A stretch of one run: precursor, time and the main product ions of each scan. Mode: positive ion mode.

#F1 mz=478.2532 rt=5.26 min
424.223 = 28
425.227 = 20
438.174 = 19
456.250 = 24
457.250 = 21
458.251 = 17
475.223 = 91
475.725 = 80
476.225 = 100
476.725 = 76

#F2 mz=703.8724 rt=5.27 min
206.189 = 15
219.073 = 6
294.175 = 9
295.184 = 6
342.153 = 7
343.162 = 6
360.256 = 7
378.223 = 6
415.215 = 6
424.222 = 19
425.229 = 6
426.216 = 6
438.169 = 15
439.167 = 9
440.169 = 7
448.186 = 8
455.555 = 6
456.248 = 11
460.725 = 6
475.223 = 100
475.724 = 52
476.177 = 11
476.224 = 39
476.723 = 54
477.224 = 21
477.715 = 10
478.223 = 10
494.194 = 16

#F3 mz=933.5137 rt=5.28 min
478.233 = 100
479.235 = 22
480.230 = 31
481.234 = 5
482.237 = 1

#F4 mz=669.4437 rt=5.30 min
217.107 = 62
242.280 = 64
324.063 = 53
374.223 = 55
392.191 = 46
399.058 = 62
415.129 = 47
475.236 = 68
475.716 = 49
478.231 = 67
494.205 = 63
506.188 = 50
508.133 = 51
535.325 = 63
540.197 = 53
545.985 = 66
546.101 = 53
564.085 = 46
578.149 = 57
624.148 = 100
624.261 = 63
627.482 = 49
629.167 = 46
629.227 = 45

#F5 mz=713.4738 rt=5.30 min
218.055 = 37
334.059 = 35
342.763 = 39
386.197 = 35
388.248 = 37
420.286 = 54
424.228 = 68
436.679 = 37
442.679 = 37
456.254 = 77
458.240 = 37
459.233 = 38
467.695 = 40
478.232 = 81
483.207 = 38
483.713 = 59
484.206 = 100
509.170 = 35
510.165 = 63
513.169 = 41
533.306 = 36
540.133 = 37
606.163 = 41
608.109 = 36
633.062 = 36
645.393 = 42
709.461 = 35
710.493 = 51

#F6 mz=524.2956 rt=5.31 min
133.097 = 75
189.921 = 100
202.046 = 86
224.204 = 98
226.948 = 65
230.112 = 77
243.996 = 65
281.037 = 68
337.234 = 75
360.146 = 70
375.190 = 95
392.219 = 70
392.246 = 84
398.995 = 70
410.218 = 77
432.270 = 67
457.258 = 67
459.243 = 70
470.531 = 77
476.225 = 82
492.253 = 72
492.292 = 75
493.271 = 86
494.191 = 97
497.079 = 63
521.173 = 67
522.174 = 77
522.301 = 98

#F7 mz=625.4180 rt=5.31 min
148.048 = 59
184.120 = 78
238.024 = 56
342.159 = 59
371.154 = 75
397.141 = 84
402.177 = 56
415.271 = 58
427.217 = 67
432.204 = 58
475.723 = 86
478.238 = 100
479.232 = 50
487.007 = 66
496.187 = 64
508.214 = 67
513.174 = 56
562.220 = 98

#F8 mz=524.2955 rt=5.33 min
149.086 = 44
177.053 = 49
226.948 = 44
315.104 = 62
326.214 = 54
329.330 = 47
340.223 = 48
398.038 = 43
400.260 = 44
415.268 = 49
424.700 = 43
426.212 = 52
427.267 = 43
435.292 = 63
449.961 = 51
453.192 = 52
457.025 = 47
458.260 = 47
462.170 = 44
475.732 = 100
481.211 = 50
491.947 = 53
492.245 = 54
495.201 = 57
503.217 = 46
503.476 = 48
519.002 = 53
522.250 = 43

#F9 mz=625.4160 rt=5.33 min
177.026 = 75
183.025 = 73
188.061 = 75
200.043 = 71
220.942 = 67
284.152 = 98
398.673 = 69
398.709 = 79
410.178 = 100
458.251 = 75
476.178 = 81
478.227 = 65
495.205 = 75
532.140 = 73
536.870 = 67
619.612 = 67
623.164 = 79

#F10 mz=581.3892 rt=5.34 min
121.103 = 75
199.113 = 72
231.101 = 88
271.145 = 61
288.918 = 100
328.175 = 72
413.210 = 63
422.222 = 67
426.264 = 70
471.284 = 63
478.269 = 81
503.141 = 67
578.341 = 67
579.346 = 58

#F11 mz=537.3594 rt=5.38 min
119.077 = 34
136.992 = 33
160.006 = 34
216.255 = 41
271.151 = 37
287.047 = 41
294.201 = 39
304.158 = 38
312.183 = 61
324.820 = 42
331.178 = 38
336.132 = 36
342.165 = 40
368.157 = 36
374.197 = 45
378.037 = 40
425.213 = 36
430.345 = 36
432.198 = 65
434.205 = 36
438.169 = 47
476.195 = 34
478.234 = 63
481.237 = 34
494.195 = 100
495.202 = 92
495.590 = 38
508.188 = 36

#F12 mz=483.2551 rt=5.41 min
79.971 = 1
164.079 = 2
165.007 = 2
165.984 = 1
182.087 = 1
218.066 = 2
264.072 = 2
306.865 = 1
374.844 = 2
386.022 = 2
398.408 = 2
401.161 = 2
411.227 = 2
416.295 = 1
417.282 = 3
424.225 = 2
425.222 = 1
426.219 = 2
430.160 = 2
453.230 = 1
454.257 = 2
474.113 = 1
478.326 = 2
478.979 = 2
479.237 = 4
480.231 = 100
480.297 = 2
481.235 = 55

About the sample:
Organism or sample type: Cyanobacteria
Instrument: maXis
Preparation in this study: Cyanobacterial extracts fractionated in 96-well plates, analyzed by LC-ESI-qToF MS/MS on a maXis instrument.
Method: LC-ESI-qToF MS/MS, maXis
Title: Cyanobacteria
MassIVE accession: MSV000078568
